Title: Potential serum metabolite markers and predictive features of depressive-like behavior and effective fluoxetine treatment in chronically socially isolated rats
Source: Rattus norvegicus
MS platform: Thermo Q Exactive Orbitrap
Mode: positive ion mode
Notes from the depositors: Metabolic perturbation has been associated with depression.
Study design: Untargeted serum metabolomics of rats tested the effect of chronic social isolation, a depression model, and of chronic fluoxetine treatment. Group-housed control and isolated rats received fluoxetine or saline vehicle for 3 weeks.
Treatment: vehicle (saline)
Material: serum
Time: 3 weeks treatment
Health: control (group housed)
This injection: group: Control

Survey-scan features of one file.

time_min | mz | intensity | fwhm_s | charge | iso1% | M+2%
6.98 | 533.3244 | 1.1e6 | 10 | - | - | -
6.98 | 262.1278 | 4.1e5 | 17 | - | - | -
6.98 | 298.1138 | 3.3e5 | 14 | - | - | -
6.98 | 286.1520 | 3.1e5 | 17 | - | - | -
6.98 | 242.0700 | 3.0e5 | 14 | - | - | -
6.98 | 83.0515 | 2.2e5 | 33 | - | - | -
6.98 | 160.0965 | 1.5e5 | 20 | - | - | -
6.98 | 272.1848 | 1.1e5 | 20 | - | - | -
6.98 | 793.5552 | 9.0e4 | 20 | - | - | -
6.98 | 216.1227 | 7.6e4 | 20 | - | - | -
7.04 | 876.5571 | 1.5e6 | 17 | 1 | 51 | 27
7.04 | 627.5331 | 1.4e6 | 20 | 1 | 47 | 11
7.04 | 207.0566 | 9.1e5 | 17 | 1 | 12 | 33
7.04 | 740.5203 | 8.9e5 | 14 | 1 | 46 | -
7.04 | 599.5020 | 7.5e5 | 17 | 1 | 44 | -
7.04 | 887.5612 | 6.9e5 | 20 | 1 | 42 | 13
7.04 | 766.5358 | 4.6e5 | 24 | 1 | 45 | -
7.04 | 179.0616 | 3.1e5 | 14 | - | - | -
7.04 | 859.5301 | 2.9e5 | 17 | 1 | 59 | -
7.04 | 782.6016 | 2.7e5 | 14 | 1 | 58 | -
7.04 | 890.5717 | 2.1e5 | 20 | 1 | 37 | -
7.04 | 810.6329 | 1.5e5 | 14 | - | - | -
7.04 | 728.5560 | 1.4e5 | 14 | - | - | -
7.04 | 613.5174 | 1.0e5 | 20 | - | - | -
7.04 | 181.0588 | 9.2e4 | 40 | - | - | -
7.04 | 79.0415 | 6.5e4 | 172 | - | - | -
7.04 | 371.3704 | 5.1e4 | 47 | - | - | -
7.04 | 165.0462 | 3.6e4 | 27 | - | - | -
7.10 | 84.0805 | 1.2e6 | 24 | - | - | -
7.10 | 301.1385 | 4.8e5 | 10 | - | - | -
7.10 | 742.5339 | 4.5e5 | 14 | 1 | 45 | -
7.10 | 84.0442 | 2.9e5 | 139 | - | - | -
7.10 | 625.5171 | 2.4e5 | 27 | 1 | 44 | -
7.10 | 794.5669 | 2.2e5 | 20 | 1 | 41 | -
7.10 | 83.0681 | 2.0e5 | 27 | - | - | -
7.10 | 303.0701 | 1.9e5 | 34 | - | - | -
7.10 | 127.0387 | 1.4e5 | 40 | - | - | -
7.10 | 784.5447 | 8.8e4 | 13 | - | - | -
7.10 | 822.5963 | 7.5e4 | 24 | - | - | -
7.10 | 106.0524 | 4.9e4 | 87 | - | - | -
7.10 | 369.3513 | 4.9e4 | 116 | - | - | -
7.10 | 623.5016 | 4.7e4 | 17 | - | - | -
7.10 | 133.0626 | 4.6e4 | 116 | - | - | -
7.10 | 107.0602 | 4.5e4 | 139 | - | - | -
7.15 | 74.0599 | 1.3e6 | 30 | - | - | -
7.15 | 275.1745 | 1.1e6 | 20 | 1 | 16 | -
7.15 | 74.0963 | 9.4e5 | 27 | - | - | -
7.15 | 110.0198 | 6.1e5 | 53 | - | - | -
7.15 | 885.5465 | 5.9e5 | 17 | 1 | 46 | -
7.15 | 444.3674 | 4.8e5 | 13 | - | - | -
7.15 | 442.3518 | 3.7e5 | 24 | 1 | 26 | -
7.15 | 764.5198 | 3.3e5 | 20 | 1 | 44 | -
7.15 | 718.5359 | 3.0e5 | 13 | 1 | 47 | -
7.15 | 603.5336 | 2.9e5 | 20 | 1 | 45 | -
7.15 | 796.5818 | 2.9e5 | 17 | 1 | 49 | -
7.15 | 192.1591 | 2.4e5 | 23 | - | - | -
7.15 | 258.1693 | 2.4e5 | 17 | - | - | -
7.15 | 730.5715 | 1.9e5 | 13 | - | - | -
7.15 | 601.5167 | 1.5e5 | 20 | 1 | 46 | -
7.15 | 414.3205 | 1.4e5 | 13 | - | - | -
7.15 | 863.5614 | 1.1e5 | 20 | 1 | 60 | -
7.21 | 852.5573 | 1.2e6 | 13 | 1 | 47 | 17
7.21 | 83.0578 | 1.2e6 | 47 | 1 | 6 | -
7.21 | 880.5885 | 5.3e5 | 20 | 1 | 46 | 20
7.21 | 575.5019 | 5.1e5 | 17 | 1 | 50 | -
7.21 | 416.3359 | 3.4e5 | 13 | - | - | -
7.21 | 294.1688 | 3.2e5 | 13 | - | - | -
7.21 | 835.5303 | 2.9e5 | 17 | 1 | 51 | -
7.21 | 857.5146 | 2.5e5 | 20 | 1 | 51 | -
7.21 | 87.0914 | 1.9e5 | 13 | - | - | -
7.21 | 168.1379 | 1.2e5 | 23 | - | - | -
7.21 | 146.1172 | 1.2e5 | 13 | - | - | -
7.21 | 100.1118 | 7.8e4 | 47 | - | - | -
7.21 | 597.4863 | 7.0e4 | 13 | - | - | -
7.21 | 325.1750 | 6.0e4 | 37 | - | - | -
7.26 | 267.1154 | 1.6e6 | 13 | 1 | 14 | 8
7.26 | 266.1380 | 1.3e6 | 10 | - | - | -
7.26 | 84.0806 | 1.2e6 | 40 | - | - | -
7.26 | 202.1433 | 3.4e5 | 17 | - | - | -
7.26 | 345.2738 | 2.3e5 | 17 | - | - | -
7.26 | 386.2890 | 1.8e5 | 13 | - | - | -
7.26 | 192.0684 | 1.6e5 | 13 | - | - | -
7.26 | 294.0998 | 1.5e5 | 13 | - | - | -
7.26 | 61.0479 | 8.2e4 | 83 | - | - | -
7.26 | 76.0392 | 6.0e4 | 116 | - | - | -
7.26 | 170.0809 | 4.9e4 | 36 | - | - | -
7.26 | 131.1622 | 4.7e4 | 129 | - | - | -
7.26 | 881.5132 | 2.9e4 | 17 | - | - | -
7.32 | 99.0803 | 6.1e5 | 13 | - | - | -
7.32 | 318.1241 | 4.2e5 | 17 | - | - | -
7.32 | 388.3047 | 3.2e5 | 13 | - | - | -
7.32 | 218.0841 | 2.4e5 | 10 | - | - | -
7.32 | 154.0607 | 1.8e5 | 13 | - | - | -
7.32 | 70.0651 | 1.5e5 | 73 | - | - | -
7.32 | 883.5307 | 1.2e5 | 20 | 1 | 43 | -
7.32 | 692.5202 | 1.1e5 | 17 | - | - | -
7.32 | 199.1803 | 4.7e4 | 43 | - | - | -
7.37 | 174.1234 | 1.3e6 | 17 | 1 | 9 | -
7.37 | 340.1018 | 1.1e6 | 17 | 1 | 14 | -
7.37 | 267.1445 | 1.0e6 | 13 | - | - | -
7.37 | 88.0755 | 4.8e5 | 33 | - | - | -
7.37 | 770.5670 | 3.8e5 | 13 | 1 | 50 | -
7.37 | 518.3159 | 2.3e5 | 23 | 2 | 37 | -
7.37 | 299.1383 | 2.1e5 | 23 | - | - | -
7.37 | 358.2578 | 1.8e5 | 13 | - | - | -
7.37 | 152.0373 | 1.7e5 | 10 | - | - | -
7.37 | 172.1328 | 1.5e5 | 10 | - | - | -
7.37 | 261.1227 | 1.4e5 | 13 | - | - | -
7.37 | 328.2109 | 1.3e5 | 17 | - | - | -
7.37 | 119.0894 | 1.1e5 | 73 | - | - | -
7.37 | 809.5798 | 9.6e4 | 17 | - | - | -
7.37 | 164.0702 | 8.0e4 | 17 | - | - | -
7.37 | 138.0912 | 5.8e4 | 30 | - | - | -
7.37 | 153.1020 | 5.6e4 | 33 | - | - | -
7.37 | 129.1384 | 4.2e4 | 27 | - | - | -
7.37 | 230.2111 | 3.4e4 | 30 | - | - | -
7.37 | 228.2680 | 3.1e4 | 43 | - | - | -
7.43 | 166.0529 | 1.6e6 | 13 | - | - | -
7.43 | 144.9819 | 1.4e6 | 47 | - | - | -
7.43 | 224.0947 | 1.3e6 | 13 | - | - | -
7.43 | 316.2109 | 9.6e5 | 13 | - | - | -
7.43 | 364.1381 | 4.0e5 | 13 | 1 | 20 | -
7.43 | 186.1485 | 2.7e5 | 13 | - | - | -
7.43 | 174.1122 | 2.4e5 | 17 | - | - | -
7.43 | 360.2734 | 2.3e5 | 13 | - | - | -
7.43 | 206.0841 | 1.1e5 | 13 | - | - | -
7.43 | 228.1953 | 1.1e5 | 40 | - | - | -
7.43 | 213.9825 | 7.8e4 | 20 | - | - | -
7.43 | 129.1020 | 7.4e4 | 60 | - | - | -
7.43 | 202.0892 | 6.3e4 | 33 | - | - | -
7.43 | 171.1376 | 4.9e4 | 113 | - | - | -
7.43 | 135.0915 | 4.8e4 | 13 | - | - | -
7.43 | 288.1798 | 4.5e4 | 17 | - | - | -
7.43 | 239.1484 | 4.5e4 | 40 | - | - | -
7.43 | 123.0914 | 4.2e4 | 33 | - | - | -
7.43 | 356.3512 | 3.8e4 | 46 | - | - | -
7.43 | 130.0610 | 3.3e4 | 27 | - | - | -
7.43 | 101.0725 | 3.2e4 | 50 | - | - | -
7.48 | 118.1224 | 8.4e5 | 13 | - | - | -
7.48 | 233.1515 | 5.0e5 | 10 | - | - | -
7.48 | 144.1016 | 3.6e5 | 27 | - | - | -
7.48 | 123.0852 | 3.1e5 | 70 | - | - | -
7.48 | 540.3291 | 2.5e5 | 23 | 2 | 54 | -
7.48 | 127.0864 | 2.4e5 | 23 | - | - | -
7.48 | 174.1485 | 2.2e5 | 10 | - | - | -
7.48 | 832.5081 | 1.8e5 | 10 | 1 | 41 | -
7.48 | 125.0707 | 1.3e5 | 27 | - | - | -
7.48 | 194.1171 | 1.3e5 | 56 | - | - | -
7.48 | 126.0218 | 1.1e5 | 13 | - | - | -
7.48 | 145.0492 | 1.1e5 | 87 | - | - | -
7.48 | 85.0840 | 1.0e5 | 100 | - | - | -
7.48 | 110.5216 | 9.4e4 | 27 | - | - | -
7.48 | 71.0487 | 8.6e4 | 13 | - | - | -
7.48 | 154.0860 | 8.5e4 | 20 | - | - | -
7.48 | 168.0321 | 8.0e4 | 13 | - | - | -
7.48 | 256.1090 | 8.0e4 | 13 | - | - | -
7.48 | 201.9906 | 5.2e4 | 23 | - | - | -
7.48 | 430.3753 | 4.7e4 | 37 | - | - | -
7.48 | 61.0412 | 4.6e4 | 33 | - | - | -
7.48 | 137.9982 | 4.2e4 | 33 | - | - | -
7.48 | 338.3409 | 4.0e4 | 60 | - | - | -
7.48 | 87.0551 | 3.2e4 | 30 | - | - | -
7.54 | 356.2422 | 1.1e6 | 13 | - | - | -
7.54 | 110.0198 | 1.0e6 | 60 | - | - | -
7.54 | 459.2496 | 7.9e5 | 23 | 1 | 32 | -
7.54 | 812.5418 | 6.1e5 | 13 | - | - | -
7.54 | 162.1121 | 3.3e5 | 17 | - | - | -
7.54 | 414.9776 | 2.5e5 | 13 | - | - | -
7.54 | 258.1342 | 2.4e5 | 26 | - | - | -
7.54 | 335.0209 | 2.3e5 | 13 | - | - | -
7.54 | 441.2391 | 2.0e5 | 23 | 1 | 25 | -
7.54 | 99.0915 | 1.9e5 | 13 | - | - | -
7.54 | 134.1173 | 1.9e5 | 16 | - | - | -
7.54 | 114.0911 | 1.7e5 | 149 | - | - | -
7.54 | 109.5214 | 1.1e5 | 66 | - | - | -
7.54 | 496.3018 | 8.5e4 | 20 | - | - | -
7.54 | 151.0963 | 6.6e4 | 60 | - | - | -
7.54 | 98.9840 | 6.5e4 | 40 | - | - | -
7.54 | 481.2315 | 5.6e4 | 17 | - | - | -
7.54 | 210.1121 | 5.4e4 | 33 | - | - | -
7.54 | 220.0997 | 5.1e4 | 20 | - | - | -
7.54 | 226.1069 | 4.9e4 | 23 | - | - | -
7.54 | 129.0656 | 2.3e4 | 20 | - | - | -
7.60 | 476.2761 | 9.7e5 | 23 | 1 | 25 | -
7.60 | 102.0912 | 9.7e5 | 20 | - | - | -
7.60 | 332.2427 | 2.7e5 | 13 | - | - | -
7.60 | 184.1330 | 2.2e5 | 10 | - | - | -
7.60 | 302.1953 | 1.0e5 | 33 | - | - | -
7.60 | 162.0580 | 5.2e4 | 33 | - | - | -
7.60 | 61.0415 | 4.4e4 | 20 | - | - | -
7.60 | 100.0789 | 4.0e4 | 36 | - | - | -
7.65 | 279.1698 | 6.5e5 | 10 | - | - | -
7.65 | 200.1278 | 3.0e5 | 13 | - | - | -
7.65 | 156.0652 | 2.7e5 | 26 | - | - | -
7.65 | 254.0689 | 1.5e5 | 10 | - | - | -
7.65 | 190.1434 | 1.1e5 | 13 | - | - | -
7.65 | 236.0583 | 8.1e4 | 10 | - | - | -
7.65 | 371.1439 | 5.5e4 | 17 | - | - | -
7.65 | 419.2549 | 4.6e4 | 13 | - | - | -
7.65 | 113.0707 | 4.1e4 | 33 | - | - | -
7.65 | 168.1228 | 3.8e4 | 23 | - | - | -
7.65 | 590.3432 | 3.7e4 | 13 | - | - | -
7.71 | 269.0949 | 9.7e5 | 13 | - | - | -
7.71 | 128.0704 | 5.8e5 | 17 | - | - | -
7.71 | 452.2761 | 4.4e5 | 23 | - | - | -
7.71 | 435.2496 | 3.8e5 | 23 | 1 | 22 | -
7.71 | 156.1017 | 3.7e5 | 17 | - | - | -
7.71 | 417.2389 | 2.5e5 | 20 | - | - | -
7.71 | 158.1538 | 1.5e5 | 13 | - | - | -
7.71 | 264.1260 | 1.3e5 | 13 | - | - | -
7.71 | 330.2268 | 1.0e5 | 13 | - | - | -
7.71 | 126.0661 | 6.1e4 | 23 | - | - | -
7.76 | 204.0864 | 1.5e6 | 13 | - | - | -
7.76 | 222.0968 | 9.7e5 | 20 | - | - | -
7.76 | 186.0758 | 7.8e5 | 10 | - | - | -
7.76 | 123.0550 | 7.2e5 | 63 | 1 | 7 | -
7.76 | 144.0653 | 5.0e5 | 13 | - | - | -
7.76 | 138.0548 | 4.9e5 | 13 | - | - | -
7.76 | 73.0760 | 4.3e5 | 13 | - | - | -
7.76 | 256.1173 | 3.3e5 | 13 | - | - | -
7.76 | 562.3419 | 2.3e5 | 33 | 2 | 63 | -
7.76 | 311.1595 | 2.2e5 | 13 | - | - | -
7.76 | 257.9317 | 2.1e5 | 13 | - | - | -
7.76 | 259.9297 | 2.0e5 | 13 | - | - | -
7.76 | 393.2387 | 1.4e5 | 17 | - | - | -
7.76 | 218.9032 | 9.6e4 | 13 | - | - | -
7.76 | 110.5215 | 9.3e4 | 17 | - | - | -
7.76 | 428.2764 | 8.5e4 | 13 | - | - | -
7.76 | 216.9053 | 8.4e4 | 13 | - | - | -
7.76 | 256.2991 | 8.2e4 | 136 | - | - | -
7.76 | 180.1016 | 7.9e4 | 56 | - | - | -
7.76 | 60.0558 | 7.4e4 | 53 | - | - | -
7.76 | 96.0442 | 6.0e4 | 33 | - | - | -
7.76 | 61.0405 | 4.8e4 | 43 | - | - | -
7.76 | 100.0721 | 4.7e4 | 43 | - | - | -
7.76 | 122.0599 | 4.6e4 | 17 | - | - | -
7.76 | 133.0632 | 3.5e4 | 13 | - | - | -
7.76 | 181.0969 | 3.5e4 | 13 | - | - | -
7.76 | 128.0816 | 2.8e4 | 23 | - | - | -
7.81 | 166.0860 | 1.1e6 | 40 | - | - | -
7.81 | 120.0806 | 1.1e6 | 46 | - | - | -
7.81 | 181.1080 | 9.9e5 | 13 | - | - | -
7.81 | 399.3569 | 3.8e5 | 17 | - | - | -
7.81 | 158.1173 | 2.2e5 | 17 | - | - | -
7.81 | 188.1278 | 2.0e5 | 17 | - | - | -
7.81 | 142.0861 | 9.4e4 | 30 | - | - | -
7.81 | 169.0969 | 9.2e4 | 10 | - | - | -
7.81 | 152.0703 | 7.3e4 | 50 | - | - | -
7.81 | 196.1330 | 4.2e4 | 13 | - | - | -
7.87 | 462.2964 | 1.6e6 | 10 | - | - | -
7.87 | 144.9818 | 1.2e6 | 13 | 1 | 8 | 57
7.87 | 84.0573 | 1.1e6 | 23 | - | - | -
7.87 | 367.1489 | 9.0e5 | 13 | 1 | 19 | -
7.87 | 371.3256 | 7.3e5 | 13 | 1 | 32 | -
7.87 | 304.2108 | 5.9e5 | 13 | - | - | -
7.87 | 283.1103 | 3.2e5 | 13 | - | - | -
7.87 | 83.0812 | 1.2e5 | 23 | - | - | -
7.87 | 230.1379 | 7.6e4 | 27 | - | - | -
7.87 | 124.0999 | 5.4e4 | 87 | - | - | -
7.93 | 85.0281 | 1.5e6 | 10 | - | - | -
7.93 | 219.1359 | 1.3e6 | 13 | - | - | -
7.93 | 144.1016 | 1.2e6 | 17 | - | - | -
7.93 | 159.0648 | 7.4e5 | 10 | - | - | -
7.93 | 337.2726 | 4.4e5 | 20 | 1 | 16 | -
7.93 | 263.0951 | 3.5e5 | 17 | - | - | -
7.93 | 126.0547 | 2.9e5 | 27 | - | - | -
7.93 | 143.1177 | 2.2e5 | 13 | - | - | -
7.93 | 566.4355 | 1.8e5 | 13 | - | - | -
7.93 | 162.1121 | 1.1e5 | 17 | - | - | -
7.93 | 111.0201 | 1.1e5 | 50 | - | - | -
7.93 | 211.1071 | 8.6e4 | 20 | - | - | -
7.93 | 180.9893 | 8.5e4 | 23 | - | - | -
7.93 | 169.9770 | 5.9e4 | 53 | - | - | -
7.93 | 97.0759 | 5.4e4 | 53 | - | - | -
7.98 | 182.9848 | 1.4e6 | 37 | - | - | -
7.98 | 341.3040 | 1.2e6 | 17 | 1 | 21 | -
7.98 | 313.2726 | 1.2e6 | 20 | 1 | 18 | -
7.98 | 102.0660 | 1.0e6 | 90 | 1 | 6 | -
7.98 | 240.2311 | 7.8e5 | 13 | - | - | -
7.98 | 530.3232 | 6.7e5 | 10 | 1 | 37 | -
7.98 | 267.1694 | 6.6e5 | 17 | - | - | -
7.98 | 506.3226 | 6.5e5 | 10 | - | - | -
7.98 | 508.3387 | 6.3e5 | 13 | - | - | -
7.98 | 496.3384 | 6.0e5 | 13 | - | - | -
7.98 | 361.2725 | 5.0e5 | 20 | 1 | 24 | -
7.98 | 102.1275 | 4.4e5 | 63 | - | - | -
7.98 | 154.9899 | 4.3e5 | 60 | - | - | -
7.98 | 584.3544 | 3.6e5 | 27 | 2 | 54 | -
7.98 | 510.3539 | 2.9e5 | 13 | - | - | -
7.98 | 196.0965 | 2.8e5 | 13 | - | - | -
7.98 | 339.2884 | 2.7e5 | 13 | - | - | -
7.98 | 129.1384 | 2.4e5 | 17 | - | - | -
7.98 | 211.1440 | 2.0e5 | 13 | - | - | -
7.98 | 159.1124 | 1.9e5 | 13 | - | - | -
7.98 | 83.0398 | 1.6e5 | 40 | - | - | -
7.98 | 124.0391 | 1.5e5 | 110 | - | - | -
7.98 | 181.0139 | 1.5e5 | 60 | - | - | -
7.98 | 89.5065 | 9.4e4 | 60 | - | - | -
7.98 | 238.1062 | 8.5e4 | 23 | - | - | -
7.98 | 208.1327 | 8.2e4 | 23 | - | - | -
7.98 | 141.9580 | 7.7e4 | 30 | - | - | -
7.98 | 165.1019 | 7.6e4 | 20 | - | - | -
7.98 | 132.5310 | 7.5e4 | 43 | - | - | -
7.98 | 111.0551 | 7.4e4 | 77 | - | - | -
7.98 | 82.0525 | 7.2e4 | 23 | - | - | -
7.98 | 222.1480 | 6.3e4 | 17 | - | - | -
7.98 | 182.0089 | 4.9e4 | 136 | - | - | -
7.98 | 326.3774 | 4.2e4 | 20 | - | - | -
8.04 | 638.3282 | 1.5e6 | 13 | 1 | 35 | -
8.04 | 603.2913 | 1.4e6 | 13 | 1 | 33 | -
8.04 | 621.3013 | 1.2e6 | 13 | 1 | 28 | -
8.04 | 101.0708 | 3.4e5 | 113 | - | - | -
8.04 | 100.1115 | 2.0e5 | 17 | - | - | -
8.04 | 171.1488 | 1.9e5 | 66 | - | - | -
8.04 | 288.1795 | 1.6e5 | 20 | - | - | -
8.04 | 131.5332 | 1.5e5 | 17 | - | - | -
8.04 | 83.0804 | 1.4e5 | 66 | - | - | -
8.04 | 146.0808 | 8.7e4 | 17 | - | - | -
8.04 | 139.0863 | 8.5e4 | 17 | - | - | -
8.04 | 92.1100 | 7.3e4 | 46 | - | - | -
8.04 | 109.0759 | 5.6e4 | 43 | - | - | -
8.04 | 156.0718 | 5.3e4 | 46 | - | - | -
8.04 | 95.0617 | 5.0e4 | 27 | - | - | -
8.04 | 67.0291 | 4.4e4 | 132 | - | - | -
8.04 | 105.0445 | 3.9e4 | 132 | - | - | -
8.09 | 146.1172 | 1.2e6 | 13 | - | - | -
8.09 | 452.2760 | 1.1e6 | 10 | 1 | 28 | -
8.09 | 618.3594 | 8.8e5 | 10 | 1 | 30 | -
8.09 | 74.0963 | 7.4e5 | 17 | 1 | 6 | -
8.09 | 102.0912 | 6.8e5 | 17 | - | - | -
8.09 | 328.2108 | 3.6e5 | 10 | - | - | -
8.09 | 263.1412 | 3.2e5 | 27 | - | - | -
8.09 | 606.3682 | 2.7e5 | 20 | 2 | 45 | -
8.09 | 180.0215 | 2.5e5 | 30 | - | - | -
8.09 | 429.3717 | 2.4e5 | 13 | 1 | 29 | -
8.09 | 110.0598 | 2.3e5 | 13 | - | - | -
8.09 | 141.1132 | 2.1e5 | 56 | - | - | -
8.09 | 121.0838 | 2.0e5 | 27 | - | - | -
8.09 | 162.0757 | 1.0e5 | 17 | - | - | -
8.09 | 140.0104 | 8.6e4 | 13 | - | - | -
8.09 | 112.0755 | 7.0e4 | 56 | - | - | -
8.09 | 103.9550 | 5.4e4 | 27 | - | - | -
8.15 | 466.3282 | 1.4e6 | 10 | - | - | -
8.15 | 573.3019 | 1.3e6 | 10 | - | - | -
8.15 | 555.2914 | 1.0e6 | 10 | - | - | -
8.15 | 224.0112 | 3.4e5 | 50 | - | - | -
8.15 | 197.0005 | 3.2e5 | 30 | - | - | -
8.15 | 104.0704 | 3.2e5 | 73 | - | - | -
8.15 | 129.1043 | 3.1e5 | 27 | - | - | -
8.15 | 196.0163 | 2.1e5 | 27 | - | - | -
8.15 | 155.1175 | 2.0e5 | 13 | - | - | -
8.15 | 130.5331 | 1.7e5 | 103 | - | - | -
8.15 | 83.0505 | 1.3e5 | 27 | - | - | -
8.15 | 184.9851 | 1.2e5 | 40 | - | - | -
8.15 | 183.9884 | 1.1e5 | 30 | - | - | -
8.15 | 205.0169 | 7.7e4 | 103 | - | - | -
8.20 | 69.0447 | 1.9e5 | 60 | - | - | -
8.32 | 822.5618 | 1.6e6 | 10 | 1 | 57 | -
8.32 | 796.6183 | 1.4e6 | 10 | - | - | -
8.32 | 770.5638 | 7.6e5 | 13 | - | - | -
8.32 | 850.5924 | 5.5e5 | 17 | - | - | -
8.32 | 852.6086 | 3.0e5 | 14 | - | - | -
8.32 | 83.0519 | 2.0e5 | 90 | - | - | -
8.32 | 83.0695 | 1.3e5 | 30 | - | - | -
8.37 | 184.0727 | 3.7e5 | 17 | - | - | -
8.37 | 816.6402 | 2.9e5 | 10 | - | - | -
8.37 | 184.0648 | 1.7e5 | 20 | - | - | -
8.43 | 84.5079 | 1.5e6 | 10 | - | - | -
8.43 | 84.2827 | 1.1e6 | 20 | - | - | -
8.43 | 246.1230 | 1.0e6 | 13 | - | - | -
8.43 | 121.0643 | 1.0e6 | 10 | - | - | -
8.43 | 207.1123 | 8.6e5 | 10 | - | - | -
8.43 | 718.5720 | 6.6e5 | 13 | - | - | -
8.43 | 748.6123 | 3.7e5 | 13 | - | - | -
8.43 | 140.0795 | 3.1e5 | 10 | - | - | -
8.43 | 776.6097 | 3.0e5 | 10 | - | - | -
8.48 | 106.1109 | 1.4e6 | 13 | - | - | -
8.48 | 546.2810 | 1.2e6 | 20 | 1 | 28 | -
8.48 | 748.5812 | 1.2e6 | 13 | - | - | -
8.48 | 744.5874 | 9.9e5 | 13 | 1 | 39 | -
8.48 | 104.1126 | 7.2e5 | 13 | - | - | -
8.48 | 522.2805 | 5.2e5 | 20 | - | - | -
8.48 | 102.0911 | 4.7e5 | 16 | - | - | -
8.48 | 524.2975 | 2.9e5 | 16 | - | - | -
8.48 | 628.3805 | 1.0e5 | 43 | - | - | -
8.54 | 84.0806 | 1.3e6 | 82 | - | - | -
8.54 | 205.1202 | 1.2e6 | 10 | - | - | -
8.54 | 842.5866 | 9.6e5 | 16 | 1 | 51 | -
8.54 | 144.9819 | 9.6e5 | 43 | - | - | -
8.54 | 840.5702 | 7.7e5 | 13 | 1 | 59 | -
8.54 | 143.1176 | 6.6e5 | 20 | - | - | -
8.54 | 145.0489 | 6.1e5 | 10 | - | - | -
8.54 | 838.5552 | 6.0e5 | 13 | - | - | -
8.54 | 138.9947 | 5.7e5 | 13 | - | - | -
8.54 | 650.3926 | 5.2e5 | 16 | - | - | -
8.54 | 796.5438 | 5.1e5 | 13 | 1 | 33 | -
8.54 | 154.9897 | 5.0e5 | 36 | - | - | -
8.54 | 146.9800 | 4.9e5 | 43 | - | - | -
8.54 | 72.0805 | 3.2e5 | 13 | - | - | -
8.54 | 94.0524 | 3.0e5 | 331 | - | - | -
